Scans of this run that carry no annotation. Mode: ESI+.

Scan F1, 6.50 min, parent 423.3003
157.095:31 195.089:32 219.176:30 223.053:31 225.112:30 243.007:30 249.167:38 252.129:31 255.152:31 260.130:30 267.156:100 271.136:31 279.105:36 285.160:30 305.212:32 307.191:54 314.151:49 371.167:30 390.174:40 399.110:31 405.296:38 423.305:64

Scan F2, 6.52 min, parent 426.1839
180.180:49 196.204:51 215.021:49 217.121:46 226.155:58 230.154:49 235.123:54 250.841:52 251.121:100 252.132:76 265.140:48 267.160:86 281.117:58 313.157:63 337.192:53 338.674:54 345.262:55 354.948:46 380.077:46 409.273:47 423.182:53 424.310:66

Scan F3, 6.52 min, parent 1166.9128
462.057:2 498.036:2 500.029:3 520.014:7 522.012:7 524.011:6 555.992:12 556.991:3 557.989:16 558.989:3 559.985:10 560.984:4 561.986:3 591.969:41 592.971:11 593.967:100 594.970:26 595.965:95 596.966:23 597.963:38 598.964:9 599.959:11

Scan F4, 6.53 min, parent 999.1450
426.194:96 427.195:35 428.191:69 429.194:17 430.191:14 498.032:9 520.014:12 522.012:24 524.010:8 555.994:16 557.988:24 558.990:8 559.986:20 560.991:10 561.984:7 591.967:39 592.966:16 593.966:100 594.968:18 595.963:81 596.970:15 597.961:33

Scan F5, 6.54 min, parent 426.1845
147.115:42 151.113:46 159.109:41 227.102:42 251.125:79 272.994:46 273.155:49 273.178:46 280.147:47 303.133:44 314.387:45 329.990:41 334.696:47 355.871:43 363.700:45 369.657:42 406.297:45 409.308:48 411.319:46 423.304:100 424.314:58 424.665:48

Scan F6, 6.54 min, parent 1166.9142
436.064:2 500.024:2 520.014:3 522.011:6 524.012:4 555.989:5 556.997:2 557.989:16 558.990:4 559.985:10 560.990:2 561.987:4 591.968:30 592.969:11 593.966:100 594.967:18 595.963:67 596.967:17 597.960:28 598.966:6 599.956:6

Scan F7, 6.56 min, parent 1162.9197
435.068:3 498.035:4 500.024:3 520.018:4 522.009:9 523.007:3 534.008:2 555.993:11 557.001:4 557.990:28 558.989:3 559.986:12 560.981:2 591.969:55 592.971:10 593.965:100 594.966:24 595.963:50 596.965:12 597.960:16 598.964:5 599.950:3

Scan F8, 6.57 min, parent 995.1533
426.193:100 427.199:30 428.189:48 429.192:6 430.186:6 500.024:8 501.031:7 520.015:20 522.010:17 524.007:5 555.984:22 556.997:8 557.988:16 558.994:16 559.985:27 591.967:50 592.970:12 593.965:79 594.969:17 595.962:53 596.963:14 597.961:9

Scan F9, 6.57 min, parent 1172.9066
493.220:7 520.023:9 522.014:14 524.005:17 547.065:8 555.987:11 557.989:11 558.985:10 559.987:14 560.993:7 561.980:15 563.980:8 572.558:9 591.969:30 593.965:41 594.968:18 595.964:100 596.964:54 597.961:81 598.959:20 599.955:26 639.773:7

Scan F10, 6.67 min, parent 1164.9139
331.185:10 357.130:12 389.207:13 417.081:10 454.720:13 484.052:10 486.340:13 520.019:15 557.005:11 557.053:10 557.983:13 559.985:24 561.977:12 591.964:53 592.915:11 592.964:32 593.961:100 594.968:35 595.964:98 596.967:31 597.967:31 605.308:10

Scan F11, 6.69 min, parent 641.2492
91.025:3 107.066:3 107.087:4 209.125:3 301.151:3 319.126:3 357.209:4 377.242:3 473.300:7 479.264:3 500.808:3 525.319:3 531.337:3 541.364:4 559.704:3 563.354:100 564.361:37 564.422:3 565.358:6 611.263:5 639.257:4 639.409:4

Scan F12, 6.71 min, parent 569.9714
62.994:9 125.095:9 130.039:11 147.120:11 155.066:12 166.013:11 173.039:9 193.152:12 201.995:89 203.993:54 205.990:13 386.268:11 391.927:15 415.930:46 417.928:100 418.927:22 419.926:59 489.357:24 490.366:9 507.364:20 508.368:11 509.381:9

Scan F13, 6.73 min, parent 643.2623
265.135:21 267.153:16 279.188:15 328.243:16 441.458:16 482.127:16 500.687:14 508.211:14 527.334:67 532.328:21 561.333:18 561.379:16 563.353:100 564.352:28 587.369:23 594.777:15 609.227:16 611.224:23 612.265:19 613.262:18 627.268:17 641.268:37

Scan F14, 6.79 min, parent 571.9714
149.990:11 156.076:10 166.019:18 201.141:10 201.995:100 202.998:15 203.994:62 204.995:21 205.990:22 237.108:11 246.052:11 346.016:10 389.934:12 415.929:24 417.928:52 419.924:57 421.922:32 471.764:10 533.266:15 534.126:10 551.282:15 569.288:17

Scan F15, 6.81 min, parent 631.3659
158.966:14 163.107:12 267.081:15 291.146:17 347.161:13 361.184:13 399.153:16 511.338:100 512.342:33 513.357:31 547.352:24 551.290:18 571.364:16 573.381:15 598.194:14 599.466:13 613.070:13 627.272:31 628.279:46 628.387:14 629.288:79 629.362:21

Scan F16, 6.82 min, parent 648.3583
109.065:8 151.113:9 177.160:8 181.124:9 257.093:8 373.209:8 386.029:8 395.167:8 453.342:9 526.324:11 527.335:34 528.335:18 531.319:9 563.353:41 564.366:17 573.721:8 587.350:17 588.300:10 588.360:18 605.323:8 645.278:100 646.280:56

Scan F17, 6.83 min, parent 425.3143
98.035:21 113.022:33 187.065:24 254.149:24 264.016:25 281.211:36 282.215:54 288.921:28 294.183:25 295.191:34 311.222:71 314.210:41 315.358:24 323.218:100 330.124:24 387.172:22 391.098:24 395.143:22 407.313:74 409.252:22 422.249:24 423.309:26

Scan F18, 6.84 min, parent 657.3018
127.129:9 149.094:6 151.074:6 185.127:6 231.121:7 239.138:6 327.231:7 448.759:7 470.261:7 485.997:8 492.345:7 498.370:7 575.395:14 576.403:14 578.263:8 589.367:10 590.373:8 615.812:7 616.188:9 651.770:7 655.234:8 655.317:100

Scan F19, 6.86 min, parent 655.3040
105.069:26 159.081:27 223.077:25 241.118:27 245.077:25 248.084:26 265.181:26 317.202:25 326.255:26 367.212:27 383.086:26 433.257:25 443.312:25 463.273:28 559.338:25 568.346:25 569.267:27 572.279:41 575.388:100 576.382:62 620.369:26 625.217:27

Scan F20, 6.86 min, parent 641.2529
181.125:2 193.120:2 249.146:12 267.163:3 317.179:2 541.365:2 563.355:100 564.267:3 564.359:33 565.358:4 610.248:2

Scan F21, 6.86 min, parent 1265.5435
151.076:3 249.146:6 250.145:3 333.110:3 484.415:4 563.351:19 564.363:13 576.369:3 584.420:3 595.927:4 598.145:3 623.297:6 624.252:4 642.277:5 643.279:75 644.284:34 645.278:100 646.281:36 647.291:4 655.322:6 975.812:3 1263.512:4

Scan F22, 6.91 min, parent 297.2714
110.100:61 123.115:75 135.112:72 140.929:80 158.933:55 173.060:58 191.215:100 194.082:75 196.882:61 201.110:72 214.064:76 221.223:61 225.121:56 232.132:58 233.295:76 257.260:83 258.294:80 259.210:85 264.236:58 264.262:69 279.260:56 293.958:58

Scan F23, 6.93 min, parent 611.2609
93.068:5 111.084:5 141.092:8 180.041:5 233.110:5 276.111:5 284.323:4 294.931:5 375.252:4 427.000:6 433.651:5 445.287:9 446.322:5 511.059:5 529.350:100 530.352:22 531.353:6 551.776:5 564.348:5 574.722:5 586.853:5 609.277:89

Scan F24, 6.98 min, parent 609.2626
107.052:7 149.099:6 193.196:6 210.974:6 229.164:6 251.077:5 282.908:6 317.106:6 488.365:6 528.263:6 529.347:100 530.350:33 531.353:12 553.270:6 571.292:11 605.339:12 605.812:6 606.346:11 606.381:14 606.430:6 607.259:7 607.367:10

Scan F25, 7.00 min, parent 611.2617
109.100:3 137.095:3 151.111:3 224.914:3 231.180:3 269.065:4 350.205:3 385.138:3 410.965:3 438.201:3 445.297:4 502.207:3 528.331:5 529.348:72 530.351:12 531.365:8 547.343:4 567.032:3 607.449:3 608.308:4 609.275:100 609.397:6

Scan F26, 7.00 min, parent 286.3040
93.079:22 146.941:23 147.115:30 148.060:21 154.932:25 180.918:20 195.057:17 197.130:20 198.196:26 201.197:23 207.127:23 212.936:21 241.201:22 241.931:17 244.159:29 263.902:20 268.313:20 269.221:24 273.165:18 277.760:25 282.166:20 284.331:100

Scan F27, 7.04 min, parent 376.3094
137.062:32 159.069:36 197.158:30 250.211:33 264.152:34 266.882:35 269.180:29 272.193:37 273.160:91 281.167:33 295.106:36 299.168:30 311.212:35 311.259:100 317.227:31 320.244:60 332.225:32 345.106:36 345.165:33 351.969:34 373.230:51 374.226:78

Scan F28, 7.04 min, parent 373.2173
118.975:55 134.975:48 139.160:61 183.069:51 208.131:51 253.185:100 262.140:46 264.159:60 271.199:49 273.076:47 274.151:48 311.251:48 314.126:48 327.220:74 327.718:48 329.195:50 330.124:51 331.235:51 340.147:49 345.235:64 346.231:59 371.282:57

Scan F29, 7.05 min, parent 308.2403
68.075:31 86.912:35 126.829:31 131.001:87 134.068:33 156.180:31 164.113:85 173.117:100 174.135:31 181.132:31 182.122:35 183.125:35 191.129:34 253.184:35 262.131:32 270.194:31 271.192:67 272.193:38 284.162:33 287.085:33 289.206:33 289.275:48

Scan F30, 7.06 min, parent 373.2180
98.977:26 188.090:28 245.118:31 253.186:100 254.189:26 257.744:30 264.148:26 269.178:73 271.195:90 273.160:30 293.699:28 307.213:40 317.237:27 321.270:33 327.221:42 327.327:26 328.217:39 331.131:29 332.112:25 338.201:25 345.231:71 346.232:39

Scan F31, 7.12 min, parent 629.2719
149.098:8 159.114:5 162.976:5 169.095:6 199.012:5 300.225:6 370.821:6 459.255:7 496.266:6 511.339:7 529.353:10 545.337:10 547.292:6 547.359:36 548.357:30 549.268:7 571.356:12 594.383:5 610.268:6 611.273:6 626.257:8 627.277:100

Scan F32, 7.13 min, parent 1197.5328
609.276:100 610.278:27 611.274:85 612.277:27 613.281:6

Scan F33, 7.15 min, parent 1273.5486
605.363:5 606.368:2 609.277:7 611.267:6 612.286:3 685.291:92 686.293:30 687.291:100 688.294:24 689.295:7 689.447:2 690.280:3 691.196:3

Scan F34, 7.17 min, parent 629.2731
109.102:6 111.044:7 135.042:6 226.956:5 235.034:6 332.083:5 333.176:5 351.260:8 518.760:5 537.701:6 539.937:6 546.352:9 547.359:35 548.369:13 551.262:6 571.370:7 582.169:6 611.281:10 625.266:6 626.260:21 627.280:100 627.416:8

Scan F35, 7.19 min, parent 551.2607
133.101:19 135.118:20 149.098:35 175.146:25 189.137:19 193.162:30 207.019:20 220.073:18 221.152:25 230.927:28 263.197:19 290.990:18 301.205:20 317.096:26 397.302:19 399.152:100 401.149:52 448.186:21 517.244:26 533.263:56 535.265:31 549.330:21

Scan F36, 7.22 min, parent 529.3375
109.067:29 112.995:32 199.094:29 203.048:32 211.171:29 232.128:27 274.169:31 315.220:29 320.760:28 345.258:29 378.283:42 401.207:29 416.037:31 423.245:29 429.257:36 447.273:100 448.269:55 469.325:31 472.093:29 481.340:35 515.026:32 526.344:27

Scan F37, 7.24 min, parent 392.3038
133.086:28 149.025:27 177.121:42 192.135:26 221.175:100 222.184:37 249.214:29 250.180:56 251.179:37 251.207:28 262.137:32 264.157:28 273.152:32 278.205:27 290.204:40 323.139:27 330.117:26 332.214:26 358.278:30 362.142:25 372.203:26 374.304:89

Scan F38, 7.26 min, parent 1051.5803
195.104:6 226.952:6 290.210:6 302.175:7 336.093:6 431.274:7 512.248:6 608.000:6 609.062:7 609.275:94 610.274:42 611.273:100 612.277:45 613.273:7 623.378:6 628.268:6 685.285:20 686.312:12 687.283:18 688.293:6 793.445:7 1049.585:6

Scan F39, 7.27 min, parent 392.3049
150.088:24 177.125:9 178.120:16 179.128:11 180.101:8 192.136:9 220.168:22 221.175:100 222.181:31 236.166:37 237.167:10 238.175:8 250.178:32 273.164:8 276.197:23 290.210:44 347.314:10 351.135:9 352.132:22 361.142:10 374.304:65 375.308:16

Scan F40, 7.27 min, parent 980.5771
105.912:5 147.118:5 149.080:5 167.108:5 221.174:7 225.097:5 250.178:7 290.210:5 297.079:4 374.298:13 392.311:58 393.315:22 394.316:5 535.798:5 605.368:8 609.276:67 610.284:35 611.275:100 612.277:22 613.288:8 625.280:8 685.328:4

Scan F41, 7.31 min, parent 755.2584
319.224:6 342.203:6 498.286:6 503.073:6 545.344:16 546.349:6 605.366:76 606.369:48 607.369:8 625.940:6 648.251:6 685.293:87 685.410:6 686.296:41 687.287:100 688.297:28 689.188:6 689.296:25 690.254:6 700.720:7 753.282:14 753.469:6

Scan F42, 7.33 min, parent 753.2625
244.116:9 325.282:11 415.189:8 545.344:21 546.350:16 605.366:100 606.372:52 607.363:11 627.264:13 685.291:100 686.294:40 687.287:90 687.470:9 688.297:17 689.298:11 691.462:9 705.269:10 749.253:17 749.326:9 750.271:11 751.259:10 753.261:11

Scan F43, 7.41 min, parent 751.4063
183.066:13 184.069:11 311.253:11 441.330:19 471.307:23 537.762:12 571.359:39 605.371:15 606.370:18 631.380:100 632.382:23 633.398:20 677.233:11 685.289:50 686.286:21 687.292:28 691.398:24 692.408:15 747.262:12 748.308:19 749.251:36 749.318:20

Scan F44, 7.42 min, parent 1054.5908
191.149:9 206.091:9 300.833:10 366.027:10 419.197:10 454.058:10 465.358:12 467.284:9 605.365:69 606.359:10 607.365:12 609.270:10 611.277:17 623.268:11 625.267:10 652.782:10 685.291:91 686.300:32 687.289:100 687.365:11 688.291:46 842.744:10

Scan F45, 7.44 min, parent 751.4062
97.065:34 143.083:34 311.273:30 330.964:32 379.278:38 433.167:48 441.320:37 553.341:40 571.359:50 581.859:38 585.191:46 605.361:42 606.356:60 631.383:100 632.383:61 633.390:45 685.290:99 686.278:45 687.286:93 691.422:52 692.398:36 736.615:32

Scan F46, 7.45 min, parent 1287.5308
153.131:8 233.174:9 374.318:8 430.904:11 514.891:8 605.359:19 606.377:10 623.248:9 627.266:8 628.277:9 662.982:9 679.986:8 685.289:100 686.301:37 687.288:73 687.363:8 688.296:31 689.292:22 693.190:8 780.186:8 1234.044:9 1287.550:8

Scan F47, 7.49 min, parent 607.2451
122.106:12 151.116:10 153.087:11 214.901:10 216.146:11 225.112:12 229.090:12 231.148:10 241.158:10 333.354:10 365.274:11 399.153:11 460.242:11 470.158:14 525.404:13 529.350:100 530.352:32 532.734:11 532.784:11 563.125:11 569.275:13 605.470:15

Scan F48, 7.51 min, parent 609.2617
109.100:4 123.115:4 131.091:5 137.094:5 159.119:5 173.143:5 189.170:6 193.152:8 211.162:5 232.120:5 290.176:5 330.045:5 336.921:5 483.185:5 517.251:5 529.257:6 529.348:100 530.353:20 531.349:6 571.274:9 593.286:5 607.259:11

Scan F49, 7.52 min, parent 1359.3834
611.271:3 685.297:3 688.284:2 689.201:52 690.205:16 691.199:100 692.202:31 693.198:40 694.201:13 695.206:5 696.189:2

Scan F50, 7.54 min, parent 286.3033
111.113:53 116.113:72 157.129:55 166.170:47 194.993:89 197.127:47 220.944:65 238.944:47 241.118:47 251.106:55 269.308:40 278.145:57 284.292:100

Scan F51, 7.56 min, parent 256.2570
88.073:76 105.033:66 128.965:63 139.113:68 143.912:70 152.138:71 172.173:61 191.165:75 202.170:83 215.149:100 224.091:61 231.893:93 251.901:64

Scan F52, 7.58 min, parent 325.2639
89.032:31 107.084:30 156.061:37 169.022:49 181.084:49 185.086:40 186.126:44 210.076:29 214.137:29 224.118:56 232.044:42 235.129:35 245.894:31 251.232:31 273.161:31 293.688:33 301.174:41 322.252:31 322.760:100 323.185:32 323.232:33 323.264:85

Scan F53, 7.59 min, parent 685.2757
137.099:7 149.102:8 151.114:11 203.147:9 221.148:9 286.064:7 320.229:7 323.113:8 441.190:8 445.220:9 487.306:10 525.148:12 527.148:7 545.344:22 546.346:22 601.199:9 605.367:100 606.365:40 607.367:11 609.274:8 641.227:9 675.881:7

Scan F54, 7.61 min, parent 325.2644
160.117:65 171.081:73 185.078:88 197.072:77 207.064:70 223.050:100 225.910:80 226.128:60 253.078:60 271.057:68 284.216:77 287.313:42 292.223:90 293.146:78 297.095:72 322.770:58 323.275:60

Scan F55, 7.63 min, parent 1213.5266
529.349:14 530.349:4 545.344:14 546.344:5 547.355:2 609.274:42 610.278:18 611.273:41 612.273:15 613.274:4 625.269:93 626.273:37 627.267:100 628.273:28 629.275:7

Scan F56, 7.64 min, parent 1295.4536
545.347:8 546.347:3 609.275:3 611.273:7 625.270:100 626.273:38 627.268:97 628.271:43 629.271:12 686.285:2 687.293:8 688.299:6 689.201:30 690.202:13 691.199:86 692.200:33 693.197:44 694.203:12 695.208:4 695.246:2 696.208:3

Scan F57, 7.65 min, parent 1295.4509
545.342:4 546.340:2 609.274:3 611.274:3 625.270:78 626.273:34 627.269:100 628.271:33 629.275:11 687.294:4 688.293:3 689.202:28 690.203:10 691.199:65 692.201:25 693.199:29 694.203:10 695.207:3

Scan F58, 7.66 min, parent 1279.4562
529.349:52 530.353:14 531.358:10 605.366:3 609.274:82 610.279:31 611.273:96 612.277:32 613.266:7 625.276:3 627.267:6 687.289:6 688.289:7 689.199:47 689.292:4 690.204:20 691.199:100 691.294:3 692.202:30 693.199:50 694.201:22 695.197:4

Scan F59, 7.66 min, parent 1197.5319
243.038:4 306.148:4 427.917:3 512.356:4 529.348:53 530.352:16 531.357:9 593.408:4 596.413:5 605.253:4 607.390:4 608.907:4 609.273:86 609.364:6 610.274:33 611.273:100 612.277:29 613.278:4 625.283:5 626.287:4 693.199:4 856.481:4

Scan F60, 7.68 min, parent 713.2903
163.113:10 166.091:9 224.053:9 389.270:12 487.306:45 488.304:16 488.396:8 489.300:12 497.210:10 512.357:16 541.701:9 547.342:12 571.360:100 572.360:46 573.375:21 631.387:22 650.064:9 651.281:15 653.284:20 668.285:8 687.317:8 711.302:55

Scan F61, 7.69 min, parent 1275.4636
529.348:55 530.346:17 605.357:10 609.274:95 610.279:37 611.272:100 612.279:32 625.268:14 671.305:9 672.291:17 681.299:9 685.298:29 686.297:15 687.294:20 689.202:58 689.284:16 690.195:9 691.194:80 692.205:37 693.194:27 694.205:10 951.575:10

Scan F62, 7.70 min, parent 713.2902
161.096:5 171.070:4 185.062:5 193.160:5 194.160:4 378.163:5 427.283:6 487.303:24 488.307:19 489.306:5 511.340:5 542.776:4 571.361:52 572.364:20 573.365:7 589.406:4 631.384:17 653.289:12 654.290:11 668.294:5 700.003:4 711.309:100

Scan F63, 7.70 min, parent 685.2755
114.074:12 131.084:11 155.112:14 387.252:13 429.251:11 438.739:12 458.313:12 463.250:12 472.331:12 502.122:13 529.349:44 529.388:21 530.356:13 545.339:41 546.349:23 605.367:100 606.367:31 607.354:15 609.275:58 610.272:21 611.262:11 625.347:11

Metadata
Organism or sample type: Cyanobacteria
Instrument: maXis
Preparation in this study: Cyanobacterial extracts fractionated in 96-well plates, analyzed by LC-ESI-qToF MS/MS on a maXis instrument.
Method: LC-ESI-qToF MS/MS, maXis
Study: Cyanobacteria
Repository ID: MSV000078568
